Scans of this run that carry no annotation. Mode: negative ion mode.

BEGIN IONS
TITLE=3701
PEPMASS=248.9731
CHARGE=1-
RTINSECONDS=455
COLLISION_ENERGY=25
248.911 5
248.973 999
249.035 12
249.150 7
END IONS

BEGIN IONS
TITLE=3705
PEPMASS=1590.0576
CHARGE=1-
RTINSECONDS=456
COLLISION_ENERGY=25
98.273 66
131.106 52
140.012 52
185.071 59
205.132 58
253.217 637
283.243 313
301.223 151
303.234 179
315.097 59
327.233 943
450.263 134
760.493 999
810.502 110
1392.899 62
END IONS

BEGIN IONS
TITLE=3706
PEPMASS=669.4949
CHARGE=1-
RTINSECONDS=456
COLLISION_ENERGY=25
88.183 474
301.210 999
335.955 753
END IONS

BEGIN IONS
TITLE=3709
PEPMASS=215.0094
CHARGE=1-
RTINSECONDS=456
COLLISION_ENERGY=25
214.960 9
215.009 999
215.127 11
END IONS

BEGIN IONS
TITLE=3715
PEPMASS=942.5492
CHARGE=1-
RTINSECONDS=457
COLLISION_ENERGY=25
112.985 999
217.838 40
229.242 60
301.227 60
316.128 41
582.665 42
595.377 49
END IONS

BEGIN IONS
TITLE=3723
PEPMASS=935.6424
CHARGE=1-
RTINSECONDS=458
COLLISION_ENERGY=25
146.082 121
217.119 67
277.123 999
301.227 88
629.518 79
688.535 56
889.644 43
END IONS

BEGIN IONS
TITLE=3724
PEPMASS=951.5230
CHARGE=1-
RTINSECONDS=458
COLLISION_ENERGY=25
241.011 115
281.249 124
301.210 73
301.245 47
303.233 135
417.242 68
579.296 78
883.535 999
END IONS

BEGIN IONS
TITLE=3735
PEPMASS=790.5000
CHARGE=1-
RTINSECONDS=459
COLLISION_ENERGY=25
85.102 85
253.218 290
255.232 807
256.237 247
262.172 79
281.226 106
282.231 234
283.241 407
301.233 247
323.259 148
324.262 177
327.233 999
329.248 553
462.151 80
480.275 146
END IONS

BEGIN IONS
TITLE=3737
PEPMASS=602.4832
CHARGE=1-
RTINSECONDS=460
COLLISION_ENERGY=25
116.965 11
144.147 11
228.135 14
228.157 13
301.231 11
339.372 10
354.255 11
588.431 11
602.483 999
END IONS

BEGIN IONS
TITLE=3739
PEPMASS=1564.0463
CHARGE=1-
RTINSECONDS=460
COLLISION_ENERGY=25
75.083 118
78.672 130
78.958 128
99.704 145
111.929 127
115.559 128
241.010 178
253.217 375
255.234 164
264.354 151
279.233 245
283.243 197
301.214 436
327.233 449
328.236 206
391.229 149
760.492 413
761.491 285
833.512 647
834.526 999
835.526 793
842.261 138
1110.977 174
1223.025 146
END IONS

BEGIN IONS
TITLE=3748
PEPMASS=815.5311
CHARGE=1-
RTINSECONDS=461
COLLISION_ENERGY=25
75.008 91
85.028 44
95.012 20
99.008 28
113.023 162
115.041 18
168.072 20
175.024 67
277.215 18
279.233 449
280.236 90
283.242 36
284.246 27
301.237 38
303.233 301
304.236 38
327.233 89
328.236 73
511.290 38
529.299 48
535.292 32
553.306 60
569.448 21
573.974 19
815.533 999
END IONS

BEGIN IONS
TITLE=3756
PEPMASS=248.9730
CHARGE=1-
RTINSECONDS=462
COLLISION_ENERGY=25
248.911 9
248.973 999
249.034 8
END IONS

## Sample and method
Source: Mus musculus
Acquired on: Thermo Q Exactive Plus Orbitrap
Sample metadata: treatment: 24 h fasting, no NAC; method: negative mode, reversed phase C18; genotype: wild type; material: liver; chromatography: Reversed phase; ACQUITY UPLC CSH C18 (100 x 2.1mm,1.7um)
Dataset: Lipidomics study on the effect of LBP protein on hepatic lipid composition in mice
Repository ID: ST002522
